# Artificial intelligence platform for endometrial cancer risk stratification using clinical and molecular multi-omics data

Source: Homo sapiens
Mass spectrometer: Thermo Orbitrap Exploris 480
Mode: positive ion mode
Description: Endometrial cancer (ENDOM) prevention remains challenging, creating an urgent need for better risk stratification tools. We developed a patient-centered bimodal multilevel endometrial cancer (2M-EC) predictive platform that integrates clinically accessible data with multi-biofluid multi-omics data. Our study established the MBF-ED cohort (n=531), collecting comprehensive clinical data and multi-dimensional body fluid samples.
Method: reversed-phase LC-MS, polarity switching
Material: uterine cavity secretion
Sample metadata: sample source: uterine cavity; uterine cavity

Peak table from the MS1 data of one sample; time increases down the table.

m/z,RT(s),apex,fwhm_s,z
648.326,249,1.7e6,3,1
992.709,249,1.7e6,5,-
729.939,249,1.7e6,7,-
645.336,249,1.6e6,4,2
117.091,249,1.6e6,7,-
626.195,249,1.5e6,4,-
832.587,249,1.5e6,9,3
380.183,249,1.0e6,3,-
715.937,249,9.2e5,6,-
231.099,249,9.0e5,6,-
416.249,249,8.1e5,3,-
577.332,249,3.1e6,3,2
256.152,249,2.5e6,7,-
177.043,249,2.4e6,100,-
1026.909,249,1.9e6,5,1
733.937,249,1.5e6,4,-
209.115,249,1.4e6,3,-
999.706,249,1.3e6,4,-
1021.115,249,1.2e6,7,-
714.364,249,9.8e5,6,-
234.170,249,9.0e5,5,-
626.572,249,8.9e5,4,-
462.231,250,6.5e6,3,1
624.380,250,2.4e6,3,1
440.249,250,2.2e6,3,1
999.504,250,1.4e6,6,-
715.506,250,1.3e6,11,-
245.059,250,1.3e6,7,-
1027.109,250,9.5e5,7,-
407.225,250,9.2e5,4,-
466.259,250,8.1e5,4,-
402.270,251,4.1e6,4,1
717.705,251,2.3e6,3,3
538.781,251,2.0e6,5,-
999.305,251,1.9e6,7,-
832.754,251,1.8e6,7,3
538.531,251,1.7e6,4,2
713.934,251,1.7e6,8,-
202.089,251,1.6e6,3,-
714.077,251,1.3e6,7,-
474.292,251,1.2e6,4,-
714.221,251,1.1e6,5,-
1027.309,251,1.0e6,3,-
604.354,251,2.4e6,3,1
334.140,251,2.0e6,5,-
609.310,251,1.5e6,3,-
362.241,251,1.1e6,3,-
340.260,251,1.0e6,3,-
377.145,251,9.5e5,3,-
541.750,251,8.9e5,4,-
346.680,251,8.3e5,3,-
578.338,252,2.1e6,4,-
451.219,252,9.3e5,4,-
569.314,253,9.0e6,4,1
547.332,253,3.7e6,3,1
585.288,253,2.8e6,3,1
668.406,253,1.8e6,3,-
243.134,253,1.5e6,4,-
246.124,253,1.1e6,3,-
198.076,253,8.1e5,3,-
774.399,253,2.6e6,5,1
405.229,253,2.5e6,3,2
760.894,253,2.1e6,3,-
591.809,253,2.0e6,3,2
760.643,253,1.3e6,3,2
601.822,253,8.6e5,3,2
761.397,253,8.0e5,4,-
368.693,254,7.9e5,3,-
501.302,255,1.4e7,3,1
446.296,255,6.2e6,3,1
506.257,255,4.9e6,3,1
648.380,255,2.6e6,3,1
484.275,255,1.5e6,3,-
451.251,255,1.1e6,3,-
778.057,255,1.0e6,4,3
522.231,255,9.6e5,3,-
653.335,255,9.4e5,4,-
627.313,255,1.1e6,11,-
613.341,256,6.3e6,3,1
591.359,256,2.0e6,3,1
629.314,256,1.8e6,3,1
622.364,256,9.4e5,4,-
712.432,256,8.8e5,3,-
296.183,256,8.7e5,3,-
692.406,257,1.7e6,4,1
387.729,257,1.0e6,4,-
489.198,257,9.6e5,4,-
884.446,257,8.2e5,6,-
123.117,258,2.9e6,5,1
228.121,258,2.2e6,5,-
107.086,258,1.7e6,5,-
697.362,258,1.0e6,3,-
890.788,258,7.9e5,5,3
102.128,259,1.2e7,35,-
545.328,259,1.2e7,4,1
210.058,259,1.0e7,5,1
490.322,259,8.2e6,3,1
657.367,259,3.9e6,3,1
550.284,259,3.2e6,4,1
318.196,259,2.8e6,3,2
468.144,259,2.8e6,4,1
326.709,259,2.5e6,3,2
347.160,259,2.1e6,4,1
88.023,259,2.0e6,47,-
529.229,259,1.6e6,3,1
539.270,259,1.6e6,3,2
262.111,259,1.5e6,3,-
85.029,259,1.3e6,3,-
673.341,259,1.2e6,3,-
635.385,259,1.0e6,3,1
495.278,259,9.8e5,5,-
201.112,259,8.7e5,3,-
528.302,259,8.5e5,3,-
566.257,259,8.5e5,3,-
269.136,259,2.7e6,5,1
282.168,259,2.1e6,4,-
366.285,259,9.6e5,5,-
264.181,259,8.0e5,3,-
98.976,260,6.4e6,5,-
736.433,260,1.5e6,3,1
190.090,260,1.2e6,4,-
696.438,261,1.0e7,3,1
348.723,261,3.4e6,4,2
701.393,261,3.0e6,3,1
340.209,261,2.4e6,3,2
717.367,261,9.2e5,3,1
589.355,262,9.2e6,3,1
594.310,262,2.4e6,3,1
539.304,262,1.1e6,4,1
534.349,263,7.3e6,4,1
780.459,263,1.0e6,3,-
399.246,263,9.0e5,2,-
390.733,263,9.0e5,3,-
740.464,264,6.1e6,3,1
370.736,264,3.6e6,3,2
379.249,264,2.5e6,3,2
233.096,264,1.6e6,5,-
223.142,264,1.5e6,3,-
362.222,264,1.4e6,4,2
745.419,264,1.3e6,4,1
510.759,264,1.3e6,4,2
565.603,264,9.0e5,3,3
347.124,265,9.7e6,4,1
369.106,265,1.7e6,5,1
632.023,265,1.7e6,4,3
863.450,265,1.0e6,5,2
416.285,265,9.9e5,6,-
863.701,265,9.3e5,4,-
123.080,265,8.9e5,13,-
87.044,265,8.5e5,4,-
239.126,265,8.3e5,11,-
120.081,265,8.0e5,6,-
578.375,265,8.5e6,3,1
633.381,265,6.9e6,4,1
603.791,265,2.4e6,4,2
575.304,265,1.7e6,3,-
638.336,265,1.5e6,3,1
583.330,265,1.3e6,3,-
412.746,265,1.0e6,3,-
421.260,265,8.6e5,3,-
238.045,265,7.8e5,5,-
401.262,266,4.3e6,3,2
860.885,266,2.1e6,6,-
643.293,266,1.3e6,4,2
384.235,266,1.1e6,4,-
459.229,266,9.9e5,4,-
118.123,267,1.0e7,30,-
632.302,267,5.3e6,4,2
843.627,267,4.1e6,7,2
784.490,267,4.1e6,4,1
686.809,267,3.7e6,4,2
392.749,267,3.7e6,3,2
843.126,267,2.1e6,7,-
611.969,267,1.9e6,3,3
789.445,267,1.4e6,3,-
167.107,267,1.4e6,3,-
207.099,267,1.2e6,3,-
121.101,267,1.1e6,4,-
697.799,267,9.9e5,3,2
373.245,267,9.4e5,3,-
549.629,267,9.1e5,4,-
139.112,267,8.8e5,4,-
107.086,267,8.7e5,3,-
694.791,267,8.5e5,3,-
861.386,267,4.5e6,7,2
861.136,267,3.9e6,5,2
675.006,267,9.3e5,5,3
443.272,267,8.3e5,4,2
660.303,267,7.9e5,5,-
779.840,268,9.5e6,5,2
677.407,268,6.2e6,3,1
790.831,268,3.2e6,3,2
843.376,268,3.1e6,7,2
692.810,268,2.5e6,4,2
681.277,268,2.4e6,5,1
298.163,268,1.7e6,6,-
85.428,268,1.7e6,4,-
627.356,268,1.3e6,3,-
85.484,268,1.3e6,3,-
801.822,268,1.2e6,4,2
